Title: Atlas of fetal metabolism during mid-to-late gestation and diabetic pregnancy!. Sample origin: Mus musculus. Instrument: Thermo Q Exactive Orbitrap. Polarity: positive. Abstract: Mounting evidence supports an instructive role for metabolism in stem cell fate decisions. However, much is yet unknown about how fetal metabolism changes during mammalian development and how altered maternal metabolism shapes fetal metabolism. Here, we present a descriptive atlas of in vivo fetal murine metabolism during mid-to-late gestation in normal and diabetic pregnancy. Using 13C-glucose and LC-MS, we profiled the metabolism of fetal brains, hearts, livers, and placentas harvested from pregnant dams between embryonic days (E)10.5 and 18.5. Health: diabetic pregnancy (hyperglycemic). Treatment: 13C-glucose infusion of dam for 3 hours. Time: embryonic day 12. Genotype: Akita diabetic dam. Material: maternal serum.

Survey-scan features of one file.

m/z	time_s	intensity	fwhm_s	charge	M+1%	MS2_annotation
590.3587	82	1.8e6	9	-	-
518.3377	82	6.9e5	12	-	-
509.2777	82	5.0e5	36	-	-
532.3534	85	2.9e6	12	1	37
990.6104	85	2.8e6	15	1	65
672.3400	85	1.7e6	20	1	34
504.2915	85	1.6e6	12	3	76
504.1970	85	1.3e6	23	-	-
504.4385	85	1.2e6	15	-	-
334.4778	85	1.1e6	11	-	-
504.0151	85	9.2e5	20	-	-
290.1881	85	7.8e5	12	-	-
384.5805	85	6.2e5	17	3	84
504.2723	85	6.1e5	15	-	-
126.0790	85	4.7e5	17	-	-
504.3222	88	2.4e8	20	1	32
654.3297	88	1.6e7	14	1	35
487.2950	88	6.7e6	20	1	34
973.5839	88	3.7e6	15	1	67
256.8496	88	3.5e6	14	3	36
904.5880	88	3.0e6	17	1	53
389.2524	88	2.4e6	11	3	67
351.2421	88	2.2e6	14	3	78
441.7864	88	2.0e6	20	2	54
294.8600	88	1.8e6	11	3	77
638.3346	88	1.4e6	17	-	-
263.6834	88	1.3e6	11	-	-
801.5499	88	1.3e6	11	1	43
363.2363	88	1.1e6	11	-	-
362.9856	88	1.1e6	11	-	-
637.3021	88	9.5e5	17	-	-
445.6346	88	8.9e5	17	3	74
72.7027	88	8.9e5	14	-	-
429.3713	88	7.4e5	14	-	-
540.4245	88	6.2e5	20	-	-
334.7281	88	6.1e5	20	-	-
768.5662	91	2.5e7	19	1	50
806.5666	91	1.6e7	25	1	54	PC 38:6, C46H80NO8P [M+H]+
782.5669	91	1.1e7	22	1	48
810.5980	91	9.8e6	25	1	51	PC 38:4, C46H84NO8P [M+H]+
834.5978	91	8.4e6	25	1	53	PC 40:6, C48H84NO8P [M+H]+
786.5982	91	6.8e6	27	1	45	PC 36:2, C44H84NO8P [M+H]+
384.7707	91	4.7e6	19	2	47
918.5741	91	3.2e6	19	1	52
300.1976	91	2.8e6	20	2	35
338.3404	91	1.5e6	22	1	31
85.3956	91	1.4e6	16	-	-
583.3759	91	1.0e6	17	2	51
780.5519	91	9.6e5	25	-	-
89.6178	91	9.0e5	20	-	-
832.5821	91	8.3e5	31	1	50
916.5586	91	7.4e5	25	1	69
85.5071	91	6.2e5	19	-	-
293.6914	91	5.2e5	30	-	-
90.0657	91	5.1e5	22	-	-
435.3930	91	4.5e5	25	-	-
92.7323	91	4.3e5	25	-	-
758.5667	93	1.5e7	25	1	46	PC 34:2, C42H80NO8P [M+H]+
766.5507	93	6.4e6	22	1	53
591.5802	93	4.1e6	24	1	52
310.3093	93	3.5e6	30	1	25
282.1489	93	3.3e6	16	1	22
466.1740	93	2.8e6	19	1	22
282.3100	93	1.7e6	16	-	-
526.3595	93	1.4e6	16	2	66
563.1848	93	1.3e6	19	-	-
756.5509	93	1.1e6	19	1	59
451.1627	93	1.0e6	22	-	-
282.2408	93	1.0e6	22	-	-
434.7788	93	8.9e5	25	2	48
599.3883	93	8.6e5	22	-	-
283.2322	93	8.1e5	30	-	-
91.2856	93	7.8e5	14	-	-
742.5513	93	7.3e5	22	1	50
399.2493	93	5.7e5	19	-	-
504.4551	93	5.7e5	20	-	-
561.8846	93	5.2e5	14	-	-
563.5490	96	3.3e8	27	1	40
284.2936	96	7.3e6	33	1	21
282.4040	96	4.0e6	30	1	20
265.2517	96	3.5e6	30	1	22
468.1897	96	1.9e6	19	1	33
280.3864	96	1.9e6	33	-	-
619.6109	96	1.9e6	22	1	33
280.1348	96	1.6e6	25	1	22
563.9018	96	1.5e6	27	2	35
347.2892	96	1.1e6	30	-	-
184.1690	96	8.9e5	30	-	-
280.2941	96	8.7e5	24	-	-
362.7577	96	8.3e5	22	2	43
611.5336	96	8.2e5	22	-	-
416.2264	96	7.3e5	19	-	-
140.8854	96	7.1e5	27	-	-
308.2936	96	5.7e5	24	-	-
280.2269	96	4.9e5	22	-	-
280.2332	96	4.8e5	38	-	-
224.2001	96	4.4e5	22	-	-
874.7804	96	4.3e5	41	-	-
278.1847	96	4.3e5	27	-	-
282.2779	99	6.9e8	30	1	20
